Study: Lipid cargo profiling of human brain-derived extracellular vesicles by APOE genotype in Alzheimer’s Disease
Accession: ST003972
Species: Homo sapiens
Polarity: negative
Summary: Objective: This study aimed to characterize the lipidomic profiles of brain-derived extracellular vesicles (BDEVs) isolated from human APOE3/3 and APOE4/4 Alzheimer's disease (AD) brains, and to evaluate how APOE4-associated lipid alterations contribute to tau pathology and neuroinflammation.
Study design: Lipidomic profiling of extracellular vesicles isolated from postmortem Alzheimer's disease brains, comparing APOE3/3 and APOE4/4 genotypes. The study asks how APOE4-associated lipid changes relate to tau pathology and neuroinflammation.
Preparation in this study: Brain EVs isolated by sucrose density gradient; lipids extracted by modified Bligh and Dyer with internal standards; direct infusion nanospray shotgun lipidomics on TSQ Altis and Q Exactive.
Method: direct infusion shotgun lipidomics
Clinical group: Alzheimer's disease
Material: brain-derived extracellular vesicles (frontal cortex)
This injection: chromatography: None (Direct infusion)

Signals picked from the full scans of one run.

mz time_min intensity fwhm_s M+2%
559.288 3.80 5.4e4 4 -
866.521 3.80 4.9e4 5 -
590.953 3.80 4.4e4 7 -
872.843 3.81 1.1e5 8 -
852.507 3.81 1.1e5 6 -
790.538 3.81 1.0e5 6 -
849.663 3.81 9.9e4 11 -
820.934 3.81 8.2e4 6 -
757.504 3.81 7.9e4 3 -
654.949 3.81 6.9e4 14 -
854.503 3.81 6.2e4 4 -
818.550 3.81 5.7e4 11 -
902.936 3.81 5.7e4 11 -
871.952 3.81 5.6e4 6 -
854.936 3.81 5.2e4 5 -
711.627 3.81 5.1e4 5 -
554.955 3.81 5.0e4 6 -
847.664 3.81 5.0e4 7 -
743.488 3.81 4.9e4 4 -
986.939 3.81 4.9e4 9 -
599.427 3.81 4.8e4 2 -
984.828 3.83 4.4e4 9 -
954.929 3.83 4.3e4 3 -
835.648 3.84 2.7e4 5 -
560.592 3.85 6.4e4 8 -
720.941 3.85 4.6e4 5 -
728.013 3.86 1.1e5 8 -
809.939 3.86 6.1e4 7 -
868.609 3.86 5.3e4 13 -
784.516 3.86 4.8e4 5 -
584.953 3.86 4.7e4 8 -
754.517 3.86 4.5e4 7 -
910.940 3.86 4.1e4 3 -
772.515 3.86 3.8e4 5 -
596.358 3.87 1.1e5 5 -
806.534 3.87 1.1e5 8 -
599.321 3.87 9.0e4 4 -
782.533 3.87 7.4e4 10 -
650.368 3.87 5.9e4 5 -
865.576 3.87 5.8e4 10 -
594.380 3.87 5.0e4 10 -
821.518 3.87 4.9e4 5 -
903.611 3.87 4.1e4 2 -
830.593 3.87 3.9e4 6 -
591.404 3.87 2.8e4 7 -
754.540 3.88 1.3e5 4 -
626.952 3.88 7.0e4 12 -
659.521 3.88 6.0e4 9 -
739.005 3.88 5.9e4 4 -
845.539 3.88 5.7e4 11 -
660.956 3.88 5.1e4 9 -
870.552 3.88 5.0e4 3 -
807.503 3.88 5.0e4 5 -
872.568 3.88 4.9e4 4 -
827.522 3.88 4.2e4 7 -
782.569 3.88 4.1e4 3 -
580.364 3.88 3.8e4 6 -
762.522 3.90 1.1e5 9 -
850.561 3.90 1.1e5 5 -
859.664 3.90 1.1e5 8 -
796.515 3.90 1.1e5 5 -
739.535 3.90 1.0e5 8 -
808.528 3.90 1.0e5 6 -
814.526 3.90 9.7e4 5 -
792.556 3.90 9.7e4 8 -
803.529 3.90 8.0e4 5 -
804.518 3.90 7.2e4 4 -
843.597 3.90 7.1e4 7 -
587.319 3.90 6.8e4 11 -
898.510 3.90 6.6e4 8 -
819.521 3.90 6.4e4 4 -
859.535 3.90 6.0e4 4 -
751.530 3.90 5.8e4 12 -
727.493 3.90 5.5e4 6 -
823.567 3.90 5.1e4 2 -
664.348 3.90 5.0e4 5 -
796.601 3.90 4.7e4 9 -
634.373 3.90 4.1e4 4 -
868.537 3.90 4.0e4 4 -
744.520 3.91 1.3e5 8 -
636.353 3.91 1.2e5 6 -
942.810 3.91 1.2e5 8 -
728.562 3.91 1.2e5 8 -
772.552 3.91 1.1e5 6 -
725.478 3.91 1.1e5 8 -
845.568 3.91 1.1e5 6 -
900.626 3.91 1.0e5 4 -
794.569 3.91 9.7e4 11 -
643.556 3.91 8.9e4 4 -
659.539 3.91 8.2e4 8 -
799.567 3.91 8.1e4 12 -
823.532 3.91 8.1e4 8 -
861.663 3.91 7.1e4 9 -
840.536 3.91 7.0e4 6 -
709.442 3.91 6.8e4 8 -
854.522 3.91 6.8e4 6 -
778.518 3.91 6.7e4 8 -
870.516 3.91 6.6e4 8 -
878.667 3.91 6.3e4 3 -
743.488 3.91 6.1e4 3 -
900.526 3.91 5.3e4 7 -
820.934 3.91 5.2e4 5 -
853.510 3.91 5.0e4 3 -
850.666 3.91 4.9e4 6 -
835.648 3.91 4.0e4 5 -
617.949 3.96 5.1e4 2 -
599.428 3.96 3.0e4 4 -
554.955 3.97 4.7e4 3 -
710.953 3.97 3.3e4 4 -
